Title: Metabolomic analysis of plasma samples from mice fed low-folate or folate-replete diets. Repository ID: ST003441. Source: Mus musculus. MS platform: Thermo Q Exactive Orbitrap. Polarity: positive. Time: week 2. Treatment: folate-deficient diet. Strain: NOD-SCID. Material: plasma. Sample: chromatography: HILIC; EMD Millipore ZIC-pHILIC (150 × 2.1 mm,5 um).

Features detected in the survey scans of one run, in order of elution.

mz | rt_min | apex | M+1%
703.573 | 9.18 | 6.6e5 | -
834.884 | 9.18 | 6.3e5 | -
85.028 | 9.18 | 4.1e5 | -
749.995 | 9.18 | 4.0e5 | -
84.508 | 9.18 | 3.1e5 | -
744.632 | 9.20 | 7.8e5 | -
970.476 | 9.20 | 7.0e5 | -
323.094 | 9.20 | 5.9e5 | -
790.942 | 9.20 | 5.8e5 | -
302.134 | 9.20 | 5.4e5 | -
836.607 | 9.20 | 3.8e5 | -
781.662 | 9.22 | 3.3e5 | -
279.159 | 9.22 | 3.2e5 | -
383.217 | 9.22 | 3.1e5 | -
147.069 | 9.24 | 1.1e6 | -
715.662 | 9.24 | 6.4e5 | -
161.092 | 9.24 | 3.5e5 | -
90.063 | 9.24 | 3.3e5 | -
750.197 | 9.26 | 1.2e6 | -
331.111 | 9.26 | 1.1e6 | -
357.107 | 9.26 | 8.7e5 | -
750.488 | 9.26 | 5.7e5 | -
147.068 | 9.26 | 5.0e5 | -
868.402 | 9.26 | 3.5e5 | -
154.100 | 9.26 | 3.4e5 | -
744.585 | 9.28 | 9.6e5 | -
132.102 | 9.28 | 9.0e5 | -
714.519 | 9.28 | 8.2e5 | -
144.066 | 9.28 | 5.4e5 | -
970.588 | 9.28 | 5.3e5 | -
751.646 | 9.28 | 5.1e5 | -
750.585 | 9.28 | 3.6e5 | -
683.315 | 9.30 | 8.6e5 | -
191.040 | 9.30 | 7.4e5 | -
681.811 | 9.30 | 7.0e5 | -
286.151 | 9.30 | 6.3e5 | -
750.444 | 9.30 | 4.5e5 | -
751.696 | 9.30 | 3.4e5 | -
743.343 | 9.30 | 3.4e5 | -
714.374 | 9.32 | 1.1e6 | -
787.963 | 9.32 | 6.4e5 | -
392.287 | 9.32 | 4.8e5 | -
315.127 | 9.32 | 4.6e5 | -
710.831 | 9.32 | 4.0e5 | -
315.115 | 9.32 | 3.7e5 | -
781.713 | 9.34 | 1.3e6 | -
131.047 | 9.34 | 1.2e6 | -
968.695 | 9.34 | 7.9e5 | -
110.027 | 9.34 | 7.3e5 | -
676.220 | 9.34 | 3.9e5 | -
115.112 | 9.36 | 1.2e6 | -
744.536 | 9.36 | 1.1e6 | -
681.948 | 9.36 | 1.0e6 | -
293.145 | 9.36 | 8.7e5 | -
147.084 | 9.36 | 6.8e5 | -
710.786 | 9.36 | 5.6e5 | -
716.049 | 9.36 | 4.5e5 | -
177.123 | 9.36 | 3.8e5 | -
868.513 | 9.36 | 2.8e5 | -
130.012 | 9.37 | 9.5e5 | -
358.164 | 9.37 | 8.5e5 | -
147.031 | 9.37 | 8.0e5 | -
682.084 | 9.37 | 6.4e5 | -
369.351 | 9.37 | 3.2e5 | -
744.821 | 9.37 | 2.9e5 | -
147.123 | 9.39 | 1.1e6 | -
522.121 | 9.39 | 7.2e5 | -
173.092 | 9.39 | 6.9e5 | -
683.178 | 9.39 | 5.3e5 | -
652.429 | 9.39 | 4.2e5 | -
873.132 | 9.39 | 3.9e5 | -
131.056 | 9.39 | 3.8e5 | -
714.468 | 9.41 | 3.2e5 | -
789.573 | 9.41 | 2.7e5 | -
325.113 | 9.43 | 2.7e5 | -
626.079 | 9.45 | 5.2e5 | -
823.065 | 9.45 | 4.6e5 | -
127.021 | 9.45 | 4.0e5 | -
970.253 | 9.45 | 3.8e5 | -
420.319 | 9.45 | 3.3e5 | -
145.050 | 9.45 | 3.2e5 | -
108.011 | 9.47 | 9.1e5 | -
681.995 | 9.47 | 8.6e5 | -
968.472 | 9.47 | 8.4e5 | -
360.150 | 9.47 | 7.2e5 | -
968.361 | 9.47 | 6.3e5 | -
781.812 | 9.47 | 6.0e5 | -
681.858 | 9.47 | 5.6e5 | -
775.072 | 9.47 | 5.0e5 | -
750.044 | 9.47 | 4.9e5 | -
215.094 | 9.47 | 3.2e5 | -
116.034 | 9.47 | 3.1e5 | -
501.066 | 9.49 | 7.9e5 | -
167.049 | 9.49 | 7.4e5 | -
376.051 | 9.49 | 4.0e5 | -
734.568 | 9.49 | 3.1e5 | -
710.738 | 9.49 | 2.4e5 | -
338.156 | 9.51 | 4.2e5 | -
126.018 | 9.51 | 2.3e5 | -
704.577 | 9.51 | 2.2e5 | -
148.004 | 9.53 | 1.1e6 | -
523.048 | 9.53 | 1.1e6 | -
87.055 | 9.53 | 7.0e5 | -
273.018 | 9.53 | 4.3e5 | -
795.057 | 9.53 | 3.6e5 | -
152.047 | 9.53 | 3.5e5 | -
782.010 | 9.53 | 3.1e5 | -
158.154 | 9.53 | 3.0e5 | -
135.106 | 9.53 | 2.8e5 | -
84.285 | 9.53 | 2.4e5 | -
618.182 | 9.53 | 2.2e5 | -
84.509 | 9.53 | 2.2e5 | -
398.033 | 9.55 | 8.8e5 | -
744.632 | 9.55 | 5.2e5 | -
212.105 | 9.55 | 4.5e5 | -
750.489 | 9.55 | 4.1e5 | -
212.013 | 9.55 | 2.0e5 | -
155.043 | 9.57 | 1.3e6 | -
295.096 | 9.57 | 4.3e5 | -
420.015 | 9.57 | 3.9e5 | -
576.193 | 9.57 | 2.9e5 | -
268.103 | 9.57 | 2.7e5 | -
751.545 | 9.57 | 2.6e5 | -
683.178 | 9.59 | 7.4e5 | -
219.134 | 9.59 | 6.0e5 | -
822.962 | 9.59 | 3.1e5 | -
234.145 | 9.59 | 2.8e5 | -
288.119 | 9.59 | 2.8e5 | -
170.092 | 9.59 | 2.0e5 | -
484.106 | 9.59 | 1.7e5 | -
714.232 | 9.61 | 3.9e5 | -
822.750 | 9.61 | 3.7e5 | -
169.986 | 9.63 | 9.9e5 | -
744.726 | 9.63 | 4.1e5 | -
100.076 | 9.63 | 3.5e5 | -
715.665 | 9.63 | 3.0e5 | -
626.498 | 9.63 | 3.0e5 | -
625.330 | 9.63 | 1.8e5 | -
226.116 | 9.65 | 4.4e5 | -
787.863 | 9.65 | 2.7e5 | -
213.123 | 9.65 | 2.5e5 | -
190.071 | 9.67 | 4.7e5 | -
242.125 | 9.67 | 4.5e5 | -
653.476 | 9.67 | 3.3e5 | -
780.551 | 9.67 | 3.0e5 | -
307.026 | 9.67 | 2.8e5 | -
212.053 | 9.67 | 2.6e5 | -
135.097 | 9.67 | 2.4e5 | -
185.032 | 9.67 | 2.1e5 | -
744.536 | 9.69 | 3.3e5 | -
715.855 | 9.69 | 2.7e5 | -
750.198 | 9.69 | 2.5e5 | -
203.053 | 9.71 | 1.1e6 | -
676.219 | 9.71 | 4.7e5 | -
135.107 | 9.71 | 3.1e5 | -
236.073 | 9.71 | 2.9e5 | -
168.044 | 9.71 | 2.8e5 | -
202.071 | 9.71 | 2.4e5 | -
261.156 | 9.71 | 2.3e5 | -
191.040 | 9.71 | 1.9e5 | -
715.615 | 9.72 | 3.5e5 | -
651.646 | 9.72 | 2.3e5 | -
743.590 | 9.72 | 2.1e5 | -
255.134 | 9.72 | 2.1e5 | -
241.079 | 9.74 | 4.9e5 | -
744.823 | 9.74 | 4.3e5 | -
814.626 | 9.74 | 2.6e5 | -
653.563 | 9.74 | 2.1e5 | -
136.022 | 9.74 | 2.0e5 | -
832.583 | 9.76 | 3.8e5 | -
750.393 | 9.76 | 3.5e5 | -
445.165 | 9.76 | 2.3e5 | -
91.075 | 9.76 | 1.5e5 | -
76.039 | 9.78 | 1.2e6 | -
245.161 | 9.78 | 8.8e5 | -
968.806 | 9.78 | 4.4e5 | -
750.247 | 9.78 | 4.0e5 | -
787.663 | 9.78 | 3.2e5 | -
423.183 | 9.78 | 2.2e5 | -
405.199 | 9.78 | 1.9e5 | -
288.075 | 9.80 | 1.2e6 | -
329.149 | 9.80 | 1.0e6 | -
88.039 | 9.80 | 9.4e5 | -
714.375 | 9.80 | 8.3e5 | -
606.942 | 9.80 | 7.9e5 | 98
600.283 | 9.80 | 7.8e5 | -
212.085 | 9.80 | 5.0e5 | -
235.081 | 9.80 | 4.8e5 | -
683.270 | 9.80 | 4.8e5 | -
212.105 | 9.80 | 4.4e5 | -
900.421 | 9.80 | 4.2e5 | -
150.014 | 9.80 | 4.0e5 | -
166.098 | 9.80 | 3.7e5 | -
714.421 | 9.80 | 3.4e5 | -
781.961 | 9.80 | 3.3e5 | -
79.043 | 9.80 | 3.1e5 | -
310.056 | 9.80 | 3.1e5 | -
157.084 | 9.80 | 2.8e5 | -
683.496 | 9.80 | 2.7e5 | -
909.908 | 9.80 | 2.6e5 | 93
